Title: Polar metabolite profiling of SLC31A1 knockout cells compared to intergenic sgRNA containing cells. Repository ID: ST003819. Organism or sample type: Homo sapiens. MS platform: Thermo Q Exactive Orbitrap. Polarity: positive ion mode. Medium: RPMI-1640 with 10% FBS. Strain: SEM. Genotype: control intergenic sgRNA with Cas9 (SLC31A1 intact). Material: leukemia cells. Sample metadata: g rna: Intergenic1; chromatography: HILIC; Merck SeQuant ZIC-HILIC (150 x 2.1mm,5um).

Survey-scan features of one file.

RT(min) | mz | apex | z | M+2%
18.06 | 601.847 | 6.7e5 | - | -
18.06 | 687.800 | 6.6e5 | - | -
18.06 | 539.847 | 6.2e5 | - | -
18.06 | 954.682 | 5.5e5 | - | -
18.06 | 674.836 | 4.9e5 | 2 | -
18.06 | 709.782 | 4.8e5 | - | -
18.06 | 886.763 | 4.8e5 | - | -
18.06 | 497.855 | 4.4e5 | - | -
18.06 | 209.973 | 3.8e5 | - | -
18.06 | 740.783 | 3.6e5 | - | -
18.06 | 526.831 | 3.6e5 | - | -
18.06 | 559.855 | 3.3e5 | - | -
18.06 | 910.719 | 3.2e5 | - | -
18.06 | 793.764 | 2.7e5 | - | -
18.06 | 907.275 | 2.6e5 | 2 | -
18.06 | 105.042 | 2.5e5 | - | -
18.06 | 549.869 | 2.4e5 | - | -
18.06 | 655.330 | 2.4e5 | - | -
18.06 | 393.863 | 2.2e5 | - | -
18.07 | 720.774 | 1.7e6 | 1 | -
18.07 | 760.791 | 1.6e6 | 1 | -
18.07 | 782.773 | 1.6e6 | - | -
18.07 | 928.757 | 1.1e6 | 1 | -
18.07 | 780.800 | 1.0e6 | 1 | -
18.07 | 844.773 | 1.0e6 | - | -
18.07 | 707.809 | 1.0e6 | - | -
18.07 | 685.827 | 9.6e5 | - | -
18.07 | 678.768 | 8.7e5 | - | -
18.07 | 541.819 | 8.6e5 | - | -
18.07 | 561.828 | 8.5e5 | - | -
18.07 | 656.801 | 8.3e5 | - | -
18.07 | 612.837 | 8.2e5 | - | -
18.07 | 769.809 | 8.1e5 | - | -
18.07 | 718.801 | 7.8e5 | - | -
18.07 | 875.773 | 7.2e5 | - | -
18.07 | 802.782 | 7.1e5 | - | -
18.07 | 572.805 | 7.1e5 | - | -
18.07 | 771.781 | 7.0e5 | - | -
18.07 | 842.800 | 4.5e5 | - | -
18.07 | 897.755 | 4.3e5 | - | -
18.07 | 519.823 | 4.0e5 | - | -
18.07 | 413.859 | 4.0e5 | - | -
18.07 | 817.719 | 3.6e5 | - | -
18.07 | 781.302 | 3.2e5 | 2 | -
18.07 | 104.008 | 3.2e5 | - | -
18.07 | 466.855 | 3.2e5 | - | -
18.07 | 979.765 | 2.9e5 | - | -
18.07 | 739.312 | 2.6e5 | - | -
18.07 | 666.321 | 2.5e5 | - | -
18.07 | 594.832 | 2.3e5 | - | -
18.07 | 73.196 | 2.3e5 | - | -
18.07 | 889.745 | 2.2e5 | - | -
18.07 | 719.303 | 2.1e5 | - | -
18.09 | 212.936 | 2.2e6 | - | -
18.09 | 764.736 | 1.9e6 | 1 | -
18.09 | 581.837 | 1.1e6 | - | -
18.09 | 711.755 | 1.1e6 | - | -
18.09 | 623.827 | 1.0e6 | - | -
18.09 | 499.827 | 1.0e6 | - | -
18.09 | 625.785 | 1.0e6 | - | -
18.09 | 864.783 | 9.9e5 | 1 | -
18.09 | 811.801 | 9.7e5 | 1 | -
18.09 | 833.783 | 8.4e5 | - | -
18.09 | 853.792 | 8.2e5 | - | -
18.09 | 826.738 | 7.9e5 | - | -
18.09 | 778.827 | 7.9e5 | - | -
18.09 | 990.757 | 7.7e5 | - | -
18.09 | 731.751 | 7.5e5 | - | -
18.09 | 234.927 | 5.4e5 | - | -
18.09 | 917.765 | 5.3e5 | - | -
18.09 | 866.756 | 4.9e5 | - | -
18.09 | 932.701 | 4.8e5 | - | -
18.09 | 729.792 | 4.7e5 | - | -
18.09 | 435.854 | 4.4e5 | - | -
18.09 | 667.792 | 4.3e5 | - | -
18.09 | 784.733 | 4.2e5 | - | -
18.09 | 102.974 | 3.3e5 | - | -
18.09 | 823.293 | 3.1e5 | 2 | -
18.09 | 316.920 | 2.8e5 | - | -
18.09 | 824.763 | 2.7e5 | - | -
18.09 | 700.765 | 2.6e5 | - | -
18.09 | 970.744 | 2.5e5 | - | -
18.09 | 908.744 | 2.5e5 | - | -
18.09 | 234.824 | 2.5e5 | - | -
18.09 | 834.285 | 2.2e5 | - | -
18.11 | 128.914 | 1.8e6 | - | -
18.11 | 466.841 | 8.9e5 | - | -
18.11 | 742.756 | 8.3e5 | - | -
18.11 | 791.791 | 6.7e5 | - | -
18.11 | 895.782 | 5.6e5 | - | -
18.11 | 594.803 | 5.5e5 | - | -
18.11 | 813.773 | 4.1e5 | - | -
18.11 | 213.146 | 3.6e5 | - | -
18.11 | 939.747 | 3.3e5 | - | -
18.11 | 235.080 | 3.2e5 | - | -
18.11 | 615.812 | 2.9e5 | - | -
18.11 | 234.902 | 2.9e5 | - | -
18.11 | 765.238 | 2.8e5 | - | -
18.11 | 751.772 | 2.7e5 | - | -
18.11 | 888.737 | 2.2e5 | - | -
18.13 | 526.883 | 1.9e6 | - | -
18.13 | 169.980 | 1.0e6 | - | -
18.13 | 665.819 | 9.9e5 | - | -
18.13 | 213.110 | 8.7e5 | - | -
18.13 | 727.819 | 8.5e5 | - | -
18.13 | 553.813 | 8.1e5 | 1 | -
18.13 | 948.764 | 6.8e5 | - | -
18.13 | 593.831 | 4.8e5 | - | -
18.13 | 937.775 | 4.7e5 | - | -
18.13 | 950.737 | 4.7e5 | - | -
18.13 | 274.922 | 4.3e5 | - | -
18.13 | 870.700 | 3.9e5 | - | -
18.13 | 340.860 | 3.8e5 | - | -
18.13 | 926.783 | 3.2e5 | - | -
18.13 | 699.795 | 3.0e5 | - | -
18.13 | 837.717 | 2.9e5 | - | -
18.13 | 488.869 | 2.5e5 | - | -
18.13 | 835.755 | 2.5e5 | - | -
18.13 | 613.338 | 2.5e5 | - | -
18.13 | 186.944 | 2.3e5 | - | -
18.13 | 949.265 | 2.3e5 | - | -
18.13 | 770.311 | 2.1e5 | - | -
18.15 | 128.966 | 2.9e5 | - | -
18.15 | 274.890 | 2.6e5 | - | -
18.15 | 815.745 | 2.4e5 | - | -
18.15 | 157.084 | 2.1e5 | - | -
18.17 | 128.992 | 1.7e6 | - | -
18.17 | 212.033 | 1.5e6 | 1 | -
18.17 | 274.935 | 5.2e5 | - | -
18.17 | 140.068 | 2.3e5 | - | -
18.19 | 128.932 | 2.5e5 | - | -
18.21 | 252.025 | 3.2e5 | - | -
18.25 | 128.993 | 9.2e5 | - | -
18.27 | 140.971 | 4.4e5 | - | -
18.27 | 286.928 | 2.8e5 | - | -
18.29 | 180.964 | 4.4e5 | - | -
18.36 | 146.926 | 1.3e6 | - | -
18.38 | 160.901 | 1.4e6 | - | -
18.38 | 396.848 | 8.5e5 | - | -
18.38 | 462.820 | 4.9e5 | - | -
18.38 | 418.856 | 2.9e5 | - | -
18.38 | 502.812 | 2.8e5 | - | -
18.40 | 356.855 | 1.3e6 | 1 | 7
18.40 | 334.873 | 3.7e5 | - | -
18.40 | 224.912 | 2.9e5 | - | -
18.40 | 568.783 | 2.7e5 | - | -
18.40 | 268.902 | 2.5e5 | - | -
18.42 | 184.920 | 1.5e6 | - | -
18.46 | 412.822 | 3.9e5 | - | -
18.46 | 478.793 | 2.7e5 | - | -
18.48 | 78.956 | 2.0e6 | - | -
18.48 | 266.865 | 1.5e6 | 1 | 16
18.48 | 306.858 | 1.1e6 | - | -
18.48 | 372.829 | 5.6e5 | - | -
18.50 | 200.894 | 7.5e5 | - | -
18.50 | 147.169 | 3.0e5 | - | -
18.50 | 494.768 | 2.1e5 | - | -
18.52 | 428.796 | 2.6e5 | - | -
18.54 | 129.139 | 7.3e5 | - | -
18.54 | 322.832 | 5.9e5 | - | -
18.54 | 332.162 | 3.5e5 | 1 | -
18.54 | 388.803 | 3.4e5 | - | -
18.56 | 282.839 | 1.0e6 | - | -
18.56 | 216.868 | 3.0e5 | - | -
18.60 | 96.928 | 4.2e5 | - | -
18.60 | 338.806 | 3.4e5 | - | -
18.62 | 243.981 | 4.1e5 | - | -
18.62 | 404.777 | 2.5e5 | - | -
18.64 | 298.813 | 4.1e5 | - | -
18.64 | 277.095 | 2.6e5 | 1 | -
18.76 | 160.181 | 2.2e5 | - | -
18.78 | 104.071 | 5.9e5 | - | -
18.95 | 356.855 | 2.8e5 | - | -
19.03 | 290.884 | 5.2e5 | - | -
19.03 | 274.910 | 3.8e5 | - | -
19.09 | 234.918 | 4.8e5 | - | -
19.13 | 168.946 | 2.1e5 | - | -
19.41 | 83.060 | 4.4e5 | - | -
19.41 | 228.196 | 2.4e5 | - | -
19.43 | 172.133 | 1.1e6 | - | -
19.50 | 172.133 | 9.7e5 | - | -
19.54 | 241.155 | 2.6e5 | - | -
19.62 | 180.087 | 4.1e5 | 1 | -
19.62 | 296.926 | 2.3e5 | - | -
19.68 | 277.199 | 2.2e5 | 1 | -
19.74 | 128.954 | 1.8e6 | - | -
19.76 | 374.903 | 4.2e5 | - | -
19.78 | 152.047 | 1.2e6 | - | -
19.80 | 190.107 | 3.8e5 | - | -
19.82 | 162.076 | 5.0e5 | - | -
19.84 | 351.937 | 2.6e5 | - | -
19.90 | 83.060 | 4.4e5 | - | -
19.96 | 239.139 | 1.6e6 | 1 | -
19.96 | 276.196 | 1.2e6 | - | -
19.96 | 143.040 | 7.1e5 | - | -
19.96 | 194.085 | 6.0e5 | - | -
19.96 | 123.040 | 3.5e5 | - | -
19.96 | 197.017 | 2.7e5 | - | -
19.96 | 155.107 | 2.5e5 | - | -
19.96 | 297.960 | 2.4e5 | - | -
19.96 | 164.067 | 2.4e5 | - | -
19.98 | 261.121 | 2.8e5 | - | -
